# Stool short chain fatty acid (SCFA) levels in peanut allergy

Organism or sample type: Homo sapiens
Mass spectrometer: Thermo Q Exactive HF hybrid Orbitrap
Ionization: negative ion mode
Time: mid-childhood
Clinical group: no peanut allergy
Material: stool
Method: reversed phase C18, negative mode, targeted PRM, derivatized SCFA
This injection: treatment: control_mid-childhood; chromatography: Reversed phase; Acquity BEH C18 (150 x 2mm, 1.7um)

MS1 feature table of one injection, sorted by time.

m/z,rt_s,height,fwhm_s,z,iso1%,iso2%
194.9882,357,4.4e3,13,-,-,-
197.1251,357,4.0e3,5,-,-,-
339.1004,357,5.0e3,17,-,-,-
377.8581,357,4.4e3,5,-,-,-
235.9624,358,4.0e3,3,-,-,-
207.8365,358,1.4e4,59,-,-,-
235.8633,358,8.2e3,3,-,-,-
291.0739,359,1.0e4,3,-,-,-
280.9197,359,5.2e3,53,-,-,-
314.9909,359,5.1e3,3,-,-,-
337.0795,359,7.5e3,3,-,-,-
305.9180,359,6.4e3,41,-,-,-
356.8883,359,4.2e3,16,-,-,-
159.9645,359,3.9e3,4,-,-,-
405.0669,359,1.0e4,3,-,-,-
441.1473,359,7.6e3,3,-,-,-
391.0878,359,4.6e3,2,-,-,-
395.9090,359,4.2e3,11,-,-,-
298.9431,359,4.1e3,10,-,-,-
200.9972,359,1.4e4,4,-,-,-
466.1239,359,4.4e3,2,-,-,-
194.9461,359,4.1e3,6,-,-,-
200.1288,359,4.1e3,4,-,-,-
235.9902,360,1.0e4,9,-,-,-
174.9964,360,7.3e3,9,-,-,-
191.1073,360,6.5e3,46,-,-,-
181.0156,360,5.8e3,9,-,-,-
249.0301,360,5.8e3,12,-,-,-
180.9307,360,4.2e3,1,-,-,-
265.8512,360,7.2e3,62,-,-,-
332.9325,360,5.1e3,30,-,-,-
363.8763,360,4.9e3,15,-,-,-
244.8882,360,4.5e3,6,-,-,-
268.9074,360,3.8e3,7,-,-,-
198.1131,360,4.4e3,7,-,-,-
249.9188,360,4.3e3,12,-,-,-
359.8530,360,4.2e3,16,-,-,-
345.8646,361,5.4e3,37,-,-,-
402.8993,361,5.2e3,8,-,-,-
387.1152,361,4.6e3,3,-,-,-
285.9272,361,4.5e3,3,-,-,-
218.9342,361,4.1e3,4,-,-,-
239.0537,361,4.0e3,6,-,-,-
172.9365,361,5.5e3,35,-,-,-
407.1190,361,5.4e3,3,-,-,-
324.8826,361,5.0e3,62,-,-,-
189.0296,361,4.1e3,4,-,-,-
235.8611,361,9.8e3,2,-,-,-
174.9142,361,8.2e3,3,-,-,-
293.1260,361,5.7e3,3,-,-,-
160.9820,361,4.8e3,13,-,-,-
192.8900,361,4.7e3,59,-,-,-
171.0194,361,4.5e3,16,-,-,-
464.8792,361,4.2e3,10,-,-,-
204.9366,361,4.2e3,14,-,-,-
208.9607,361,3.9e3,19,-,-,-
255.8223,361,3.7e3,3,-,-,-
429.8601,362,6.8e3,15,-,-,-
286.9126,362,6.5e3,27,-,-,-
274.9606,362,4.1e3,2,-,-,-
287.9132,362,4.0e3,9,-,-,-
324.8591,362,6.8e3,44,-,-,-
214.1074,362,5.1e3,54,-,-,-
237.9076,362,4.5e3,7,-,-,-
365.8895,362,7.1e3,9,-,-,-
316.8750,362,5.1e3,15,-,-,-
398.0823,362,4.0e3,3,-,-,-
226.0697,363,4.2e3,5,-,-,-
294.9857,363,4.9e3,51,-,-,-
300.9195,363,4.2e3,6,-,-,-
264.9096,363,3.9e3,3,-,-,-
246.1641,363,3.8e3,7,-,-,-
166.9261,363,7.8e3,14,-,-,-
350.8587,363,6.1e3,54,-,-,-
213.9823,363,4.3e3,21,-,-,-
226.9002,363,4.0e3,6,-,-,-
323.9008,364,5.6e3,62,-,-,-
278.9216,364,8.7e3,42,-,-,-
433.8372,364,4.0e3,5,-,-,-
319.8881,364,3.9e3,3,-,-,-
265.1311,364,5.7e3,2,-,-,-
339.9086,365,1.0e4,63,-,-,-
240.9029,365,4.1e3,18,-,-,-
180.9230,365,9.7e3,10,-,-,-
237.9076,365,4.3e3,9,-,-,-
321.9120,365,3.8e3,1,-,-,-
157.8717,365,9.5e3,20,-,-,-
245.1031,365,4.6e3,23,-,-,-
361.8727,366,1.5e4,68,-,-,-
235.9903,366,9.7e3,3,-,-,-
181.0156,366,5.5e3,3,-,-,-
319.9840,366,4.3e3,13,-,-,-
377.8443,366,3.9e3,7,-,-,-
316.8877,366,3.9e3,7,-,-,-
308.9819,366,1.6e4,3,-,-,-
174.9965,366,7.0e3,3,-,-,-
249.0303,366,6.0e3,3,-,-,-
190.9041,366,4.6e3,35,-,-,-
256.9208,366,3.9e3,2,-,-,-
240.9941,366,1.2e4,3,-,-,-
217.8653,366,1.1e4,62,-,-,-
154.9320,366,5.0e3,59,-,-,-
154.9457,366,4.3e3,10,-,-,-
334.0661,366,8.2e3,3,-,-,-
255.9220,366,7.3e3,16,-,-,-
261.1347,366,5.1e3,29,-,-,-
369.9289,366,4.4e3,2,-,-,-
208.9733,366,4.2e3,16,-,-,-
182.9211,367,7.3e3,37,-,-,-
276.9224,367,4.4e3,5,-,-,-
180.9230,367,1.1e4,19,-,-,-
155.0706,367,5.0e3,2,-,-,-
301.9414,367,4.7e3,2,-,-,-
444.8916,367,4.5e3,4,-,-,-
186.8875,367,4.3e3,25,-,-,-
210.9497,367,3.7e3,7,-,-,-
153.9960,367,6.7e3,3,-,-,-
162.8384,367,4.3e3,3,-,-,-
201.0765,367,4.1e3,15,-,-,-
215.9264,367,3.7e3,2,-,-,-
248.8912,367,5.3e3,15,-,-,-
198.9661,367,5.1e3,21,-,-,-
214.8920,368,4.4e3,2,-,-,-
390.9020,368,3.8e3,4,-,-,-
154.9228,368,1.4e4,66,-,-,-
354.8968,368,4.3e3,13,-,-,-
244.8882,368,4.7e3,49,-,-,-
196.8943,368,3.9e3,13,-,-,-
467.1401,369,2.2e4,3,1,17,-
166.9261,369,6.9e3,8,-,-,-
421.1348,369,5.5e3,2,-,-,-
389.1240,369,5.5e3,2,-,-,-
348.9545,369,5.0e3,13,-,-,-
201.1129,369,5.0e3,3,-,-,-
244.9604,369,4.7e3,20,-,-,-
252.0991,369,4.4e3,2,-,-,-
379.9225,369,4.1e3,2,-,-,-
159.8686,369,3.9e3,10,-,-,-
249.0304,369,6.7e3,4,-,-,-
241.9138,369,5.0e3,10,-,-,-
319.8881,369,4.1e3,5,-,-,-
181.0159,370,5.7e3,4,-,-,-
172.9291,370,4.6e3,17,-,-,-
159.9645,370,3.9e3,6,-,-,-
235.9906,370,9.6e3,4,-,-,-
174.9966,370,7.5e3,5,-,-,-
186.1131,370,4.4e3,9,-,-,-
489.8716,370,4.2e3,12,-,-,-
316.8750,370,4.1e3,7,-,-,-
244.1543,370,3.9e3,5,-,-,-
154.0138,370,2.4e4,3,-,-,-
268.0078,370,9.7e3,3,-,-,-
194.9882,370,4.8e3,17,-,-,-
268.9073,370,4.7e3,13,-,-,-
438.8744,371,4.0e3,11,-,-,-
233.0527,371,4.0e3,2,-,-,-
217.1080,371,3.7e3,2,-,-,-
254.9059,371,4.7e3,17,-,-,-
255.8819,371,4.5e3,7,-,-,-
166.0134,371,3.8e3,2,-,-,-
171.8314,371,4.5e3,4,-,-,-
180.8128,371,3.7e3,3,-,-,-
255.1352,371,3.7e3,2,-,-,-
293.8852,372,1.2e4,63,-,-,-
235.8613,372,9.2e3,3,-,-,-
248.8909,372,5.4e3,3,-,-,-
193.9263,372,4.9e3,24,-,-,-
198.0461,372,3.7e3,8,-,-,-
199.9209,372,1.7e4,64,-,-,-
239.0537,372,5.6e3,30,-,-,-
154.8977,372,5.6e3,45,-,-,-
355.0955,372,5.1e3,2,-,-,-
166.0138,372,5.6e3,15,-,-,-
423.0082,373,4.9e3,2,-,-,-
184.8953,373,4.2e3,4,-,-,-
283.9296,373,3.7e3,5,-,-,-
435.1074,373,1.2e4,3,-,-,-
235.9905,373,9.7e3,3,-,-,-
174.9965,373,7.5e3,3,-,-,-
249.0303,373,6.0e3,3,-,-,-
181.0157,373,5.9e3,6,-,-,-
389.1020,373,5.0e3,2,-,-,-
246.1641,373,4.4e3,3,-,-,-
189.8885,373,4.1e3,8,-,-,-
189.9207,373,4.1e3,12,-,-,-
433.8371,373,3.7e3,9,-,-,-
241.1023,373,7.8e3,3,-,-,-
157.8715,373,7.4e3,2,-,-,-
365.8895,373,5.2e3,4,-,-,-
200.1288,373,4.7e3,20,-,-,-
238.0832,373,9.1e3,3,-,-,-
267.8483,374,5.4e3,60,-,-,-
352.0767,374,5.2e3,3,-,-,-
300.9195,374,4.2e3,9,-,-,-
279.0738,374,4.4e3,1,-,-,-
363.8763,375,3.9e3,7,-,-,-
355.9569,375,1.8e4,3,-,-,-
271.0649,376,4.8e3,9,-,-,-
171.0194,376,4.6e3,2,-,-,-
243.9562,376,4.4e3,4,-,-,-
